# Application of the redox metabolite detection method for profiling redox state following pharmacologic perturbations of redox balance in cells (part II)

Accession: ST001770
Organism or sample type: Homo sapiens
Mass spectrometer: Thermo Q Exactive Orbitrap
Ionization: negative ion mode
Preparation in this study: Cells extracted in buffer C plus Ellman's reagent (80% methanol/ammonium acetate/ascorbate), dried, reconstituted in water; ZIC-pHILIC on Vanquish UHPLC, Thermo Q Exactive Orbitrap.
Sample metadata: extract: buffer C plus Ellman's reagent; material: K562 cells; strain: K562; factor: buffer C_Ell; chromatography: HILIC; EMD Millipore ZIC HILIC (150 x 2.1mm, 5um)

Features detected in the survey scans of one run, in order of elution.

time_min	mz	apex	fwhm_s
3.34	392.986	4.8e5	16
3.34	260.923	4.4e5	13
3.34	396.999	3.4e5	20
3.34	211.061	2.9e5	13
3.34	216.933	2.8e5	24
3.34	363.109	2.6e5	14
3.34	168.966	2.2e5	24
3.34	144.067	2.0e5	15
3.34	267.124	1.7e5	28
3.34	301.996	1.0e5	6
3.34	780.581	8.1e4	9
3.34	277.120	6.8e4	11
3.34	78.011	6.4e4	11
3.34	224.986	5.9e4	11
3.36	226.018	1.9e5	17
3.37	398.952	9.1e5	17
3.37	351.103	8.2e5	29
3.37	308.116	5.2e5	27
3.37	204.981	2.6e5	11
3.37	462.901	1.8e5	23
3.37	575.092	1.6e5	11
3.37	242.013	1.5e5	11
3.37	270.008	1.5e5	14
3.37	232.119	1.5e5	11
3.37	177.997	1.5e5	19
3.37	168.013	1.3e5	13
3.37	558.836	1.1e5	11
3.37	493.997	1.0e5	11
3.37	94.993	9.9e4	60
3.37	404.166	9.4e4	11
3.37	222.976	8.2e4	4
3.37	99.009	8.0e4	13
3.37	694.895	8.0e4	13
3.37	183.031	7.2e4	9
3.37	321.965	6.8e4	17
3.41	122.003	5.2e5	82
3.41	89.024	3.9e5	101
3.41	167.989	2.3e5	15
3.41	117.019	2.3e5	13
3.41	275.988	1.7e5	12
3.41	111.009	1.5e5	32
3.41	294.180	1.1e5	4
3.41	373.085	9.9e4	14
3.41	109.041	9.5e4	9
3.41	192.030	9.2e4	9
3.41	309.958	8.9e4	14
3.41	354.962	8.6e4	6
3.41	117.035	8.4e4	11
3.41	230.138	6.1e4	4
3.45	124.991	1.0e6	13
3.45	87.045	1.0e6	19
3.45	170.010	7.3e5	17
3.45	118.005	3.1e5	92
3.45	200.966	2.8e5	19
3.45	276.980	9.0e4	12
3.45	672.911	8.5e4	13
3.45	271.985	8.2e4	9
3.45	371.067	7.6e4	4
3.45	256.092	7.2e4	9
3.45	320.101	6.7e4	17
3.45	267.233	6.6e4	4
3.48	145.051	5.2e5	13
3.48	552.936	3.4e5	8
3.48	488.912	1.9e5	12
3.48	638.027	1.7e5	15
3.48	352.106	1.6e5	18
3.48	265.148	1.6e5	10
3.48	227.140	7.8e4	4
3.48	464.893	7.3e4	13
3.52	179.989	3.1e5	80
3.52	267.091	2.9e5	16
3.52	169.014	2.2e5	9
3.52	281.089	1.8e5	9
3.52	593.256	1.8e5	8
3.52	149.994	1.7e5	69
3.52	177.092	1.5e5	39
3.52	427.179	1.4e5	4
3.52	309.118	9.0e4	12
3.55	255.089	5.8e5	12
3.55	685.205	4.8e5	46
3.55	404.930	4.2e5	12
3.55	229.135	4.0e5	29
3.55	150.002	2.9e5	75
3.55	449.922	2.5e5	16
3.55	309.108	1.6e5	21
3.55	336.327	1.5e5	6
3.55	340.204	1.3e5	4
3.55	307.952	1.2e5	4
3.57	427.915	1.4e5	9
3.59	150.056	6.1e5	13
3.59	153.988	6.0e5	11
3.59	80.980	3.5e5	19
3.59	427.171	3.0e5	12
3.59	307.961	3.0e5	20
3.59	137.036	3.0e5	9
3.59	140.971	2.9e5	17
3.59	126.990	2.9e5	11
3.59	322.980	1.2e5	13
3.62	92.014	7.5e5	19
3.62	141.955	5.2e5	19
3.62	105.022	4.5e5	15
3.62	384.943	4.2e5	14
3.62	426.890	4.1e5	17
3.62	84.975	4.0e5	17
3.62	135.971	3.3e5	41
3.62	528.858	2.6e5	15
3.62	231.950	2.4e5	11
3.62	488.913	2.2e5	9
3.62	297.047	2.2e5	12
3.64	426.899	7.9e5	21
3.64	295.964	2.3e5	18
3.66	448.919	9.9e5	23
3.66	184.970	9.0e5	13
3.66	106.736	6.1e5	21
3.66	154.993	4.8e5	15
3.66	335.947	3.9e5	20
3.66	230.962	3.4e5	6
3.66	144.959	3.3e5	9
3.66	200.956	3.1e5	13
3.66	97.983	3.1e5	13
3.66	229.950	2.5e5	15
3.66	258.978	2.0e5	5
3.69	177.023	1.0e6	19
3.69	396.971	9.1e5	3
3.69	152.983	8.6e5	17
3.69	95.014	5.5e5	21
3.69	166.051	5.0e5	11
3.69	79.019	3.6e5	15
3.69	92.998	3.6e5	19
3.69	308.960	3.3e5	11
3.69	263.955	1.9e5	4
3.69	274.954	1.8e5	7
3.73	139.964	9.6e5	19
3.73	153.007	6.9e5	23
3.73	291.949	6.8e5	16
3.73	73.030	5.9e5	166
3.73	290.053	4.1e5	6
3.73	293.953	4.0e5	10
3.73	127.968	3.5e5	11
3.76	109.983	6.9e5	17
3.76	113.960	6.9e5	19
3.76	108.975	5.2e5	19
3.76	268.046	3.5e5	16
3.76	291.097	2.1e5	4
3.76	366.971	2.0e5	13
3.80	187.960	9.1e5	23
3.80	426.985	5.2e5	15
3.84	333.092	6.0e5	20
3.84	495.892	4.2e5	8
3.87	258.998	8.3e5	4
3.87	262.977	8.3e5	8
3.87	302.967	8.2e5	4
3.91	813.926	9.5e5	8
3.91	226.009	8.3e5	13
3.91	395.172	7.6e5	9
3.91	258.028	7.6e5	4
3.93	257.938	6.6e5	6
3.94	261.988	8.4e5	6
3.98	258.020	9.3e5	5
4.08	394.916	9.9e5	6
4.38	258.071	4.0e5	8
4.70	259.966	7.5e5	13
4.75	261.989	1.0e6	4
4.75	394.886	9.0e5	6
4.77	685.205	3.9e5	11
4.79	178.992	1.0e6	15
4.79	229.975	4.9e5	11
4.79	235.121	3.6e5	4
4.82	394.878	7.9e5	14
4.82	342.097	7.7e5	13
4.82	382.965	7.2e5	6
4.84	325.185	5.4e5	6
4.86	144.067	6.1e5	8
4.86	134.007	5.8e5	13
4.86	258.999	5.8e5	9
4.86	367.006	3.7e5	11
4.90	372.957	4.2e5	13
4.93	227.202	4.8e5	4
4.93	395.058	4.3e5	6
4.93	495.893	3.6e5	9
4.93	123.015	3.4e5	11
4.93	282.252	2.9e5	9
4.93	586.994	2.7e5	9
4.95	395.941	4.1e5	13
4.97	158.998	5.5e5	21
4.97	278.983	4.5e5	13
4.97	258.012	3.5e5	14
4.97	273.969	3.0e5	6
4.97	259.970	2.9e5	10
5.00	81.046	6.1e5	45
5.00	394.759	5.1e5	12
5.00	592.002	4.7e5	9
5.00	293.176	4.5e5	6
5.00	135.030	4.4e5	21
5.00	625.952	4.1e5	48
5.00	214.010	3.4e5	26
5.00	395.178	3.2e5	11
5.02	395.023	2.7e5	15
5.04	311.169	5.6e5	78
5.04	123.009	4.3e5	23
5.04	220.179	3.3e5	26
5.04	351.012	2.9e5	33
5.04	594.979	2.0e5	11
5.07	196.041	6.0e5	21
5.07	122.001	4.7e5	19
5.07	84.331	4.1e5	32
5.07	148.994	3.9e5	11
5.07	395.172	2.9e5	7
5.11	103.040	1.1e6	15
5.11	230.019	5.6e5	16
5.11	180.993	5.3e5	17
5.11	462.919	5.0e5	29
5.11	316.040	3.9e5	16
5.11	339.201	3.5e5	61
5.11	394.916	2.9e5	6
5.11	495.892	2.9e5	6
5.11	326.188	2.6e5	7
5.11	367.007	2.4e5	16
5.11	246.024	2.2e5	11
5.13	283.264	4.5e5	50
5.13	394.885	8.2e4	9
5.14	115.076	5.3e5	186
5.14	91.040	5.0e5	11
5.14	199.022	2.9e5	9
5.14	299.035	2.2e5	21
5.14	115.040	1.8e5	9
5.18	246.019	8.6e5	28
5.18	187.023	5.6e5	28
5.18	278.012	5.3e5	28
5.18	274.998	4.0e5	9
5.18	820.575	3.8e5	21
5.18	286.920	3.7e5	12
5.18	232.986	2.4e5	6
5.18	253.218	1.9e5	11
5.18	297.154	1.8e5	14
5.18	395.934	1.3e5	9
5.22	84.332	5.4e5	30
5.22	173.007	3.3e5	15
5.22	394.923	3.2e5	9
5.22	80.965	3.0e5	56
5.22	834.905	2.9e5	21
5.22	101.061	2.4e5	19
5.22	157.062	2.2e5	11
5.22	336.020	2.1e5	17
5.22	458.902	1.9e5	6
5.22	366.002	1.6e5	11
5.22	241.217	1.5e5	9
5.22	272.999	1.3e5	4
5.22	220.008	1.3e5	13
5.22	279.233	1.3e5	6
5.22	239.060	1.3e5	4
5.22	90.750	1.1e5	9
5.23	247.011	3.3e5	29
5.23	290.013	2.4e5	21
5.25	281.249	1.0e6	80
5.25	91.022	8.5e5	71
5.25	586.994	5.3e5	32
5.25	363.017	4.1e5	9
5.25	275.029	3.9e5	6
5.25	73.030	3.6e5	36
5.25	80.780	2.7e5	24
5.25	394.871	1.6e5	5
5.25	311.995	1.1e5	11
5.25	264.161	1.1e5	9
5.25	459.328	9.4e4	13
5.27	328.046	1.4e5	11
5.29	277.018	8.5e5	23
5.29	384.976	7.7e5	31
5.29	781.955	4.2e5	19
5.29	762.970	3.0e5	17
5.29	233.155	2.1e5	6
5.29	244.007	1.5e5	9
5.29	261.010	1.2e5	19
5.29	336.328	1.2e5	6
5.32	802.935	3.4e5	26
5.32	425.989	3.0e5	16
5.32	80.779	2.2e5	26
5.32	76.970	2.0e5	9
5.32	218.024	1.8e5	11
5.32	363.024	1.8e5	11
5.32	424.968	1.8e5	29
5.32	395.015	1.4e5	9
5.32	239.140	1.2e5	9
5.32	306.967	1.1e5	13
5.32	295.886	1.1e5	9
5.32	472.943	9.0e4	6
5.36	147.030	4.6e5	17
5.36	235.122	4.4e5	28
5.36	137.941	2.8e5	28
5.36	89.013	2.6e5	32
5.36	343.968	1.6e5	6
5.36	394.878	1.4e5	5
5.36	342.599	1.2e5	4
5.36	312.172	1.1e5	11
5.36	309.102	8.6e4	9
5.38	554.009	2.8e5	24
5.39	780.953	7.8e5	32
5.39	130.093	4.9e5	11
5.39	555.022	4.6e5	19
5.39	131.084	4.1e5	13
5.39	593.978	2.7e5	29
5.39	225.034	2.6e5	9
5.39	118.005	2.6e5	67
5.39	275.001	1.9e5	11
5.39	297.047	1.9e5	6
5.39	288.918	1.6e5	15
5.39	235.171	1.6e5	19
5.39	279.233	1.4e5	4
5.39	228.205	1.4e5	11
5.39	213.982	1.3e5	11
5.39	265.058	1.2e5	9
5.39	770.962	1.0e5	9
5.39	675.173	1.0e5	4
5.39	460.970	9.8e4	9
5.39	269.249	9.8e4	4
5.41	284.268	1.0e5	9
5.43	87.045	2.5e5	23
5.43	574.082	1.7e5	11
5.43	782.953	1.5e5	9
5.43	551.042	1.5e5	6
5.43	242.176	1.3e5	9
5.43	422.230	1.3e5	6
5.43	400.950	1.0e5	4
5.43	395.169	7.7e4	11
5.43	424.579	7.5e4	13
5.45	553.004	1.0e6	32
5.46	89.015	5.7e5	15
5.46	89.036	3.6e5	11
5.46	298.990	1.7e5	4
5.46	89.011	1.5e5	9
5.46	261.973	1.4e5	4
5.46	248.002	1.4e5	19
5.46	275.972	1.3e5	6
5.46	258.079	1.2e5	6
5.46	598.975	9.6e4	4
5.46	258.000	9.1e4	6
5.46	352.016	8.8e4	6
5.50	362.970	2.1e5	11
5.50	89.007	1.8e5	11
5.50	257.089	1.6e5	9
5.50	271.995	1.4e5	4
5.50	366.003	1.3e5	4
5.50	250.145	1.3e5	6
5.50	238.128	1.2e5	6
5.50	223.028	1.1e5	6
5.50	295.886	8.3e4	6
5.54	89.002	8.2e5	13
5.54	89.046	6.6e5	13
5.54	71.014	6.4e5	30
5.54	89.033	5.3e5	13
5.54	587.996	1.5e5	9
5.54	394.753	9.7e4	6
5.54	529.019	9.4e4	6
5.57	89.047	9.1e5	17
5.57	263.041	3.0e5	20
5.57	245.030	1.9e5	27
5.57	583.015	1.7e5	13
5.57	628.038	1.3e5	6
5.57	253.145	9.2e4	6
5.57	394.924	9.2e4	17
5.57	289.029	8.8e4	9
5.57	394.759	7.6e4	9
5.57	298.157	6.9e4	4
5.57	304.978	6.1e4	6
5.61	289.038	2.7e5	42
5.61	342.097	2.6e5	25
5.61	598.082	2.4e5	11
5.61	168.013	1.7e5	9
5.61	566.110	1.6e5	11
5.61	88.909	1.6e5	17
5.61	319.598	1.4e5	11
5.61	239.060	1.2e5	6
5.61	294.179	1.0e5	6
5.61	371.066	9.7e4	6
5.61	220.147	6.9e4	11
5.64	178.992	2.7e5	17
5.64	834.905	1.9e5	13
5.64	151.040	1.3e5	11
5.64	284.268	1.2e5	9
5.64	288.041	1.1e5	9
5.64	460.902	7.8e4	33
5.64	261.974	7.3e4	6
5.64	340.204	6.7e4	6
5.64	235.040	6.6e4	6
5.68	584.978	3.7e5	32
5.68	103.040	3.0e5	30
5.68	129.056	1.8e5	104
5.68	122.968	1.6e5	19
5.68	432.921	1.1e5	22
5.68	233.982	1.1e5	6
5.68	292.192	7.8e4	9
5.68	249.150	7.4e4	9
5.68	697.097	6.2e4	6
5.72	221.012	9.7e5	6
5.72	89.035	4.7e5	13
5.72	421.227	4.6e5	55
5.72	130.093	3.0e5	9
5.72	169.098	2.6e5	65
5.72	241.217	1.8e5	9
5.72	229.977	1.7e5	21
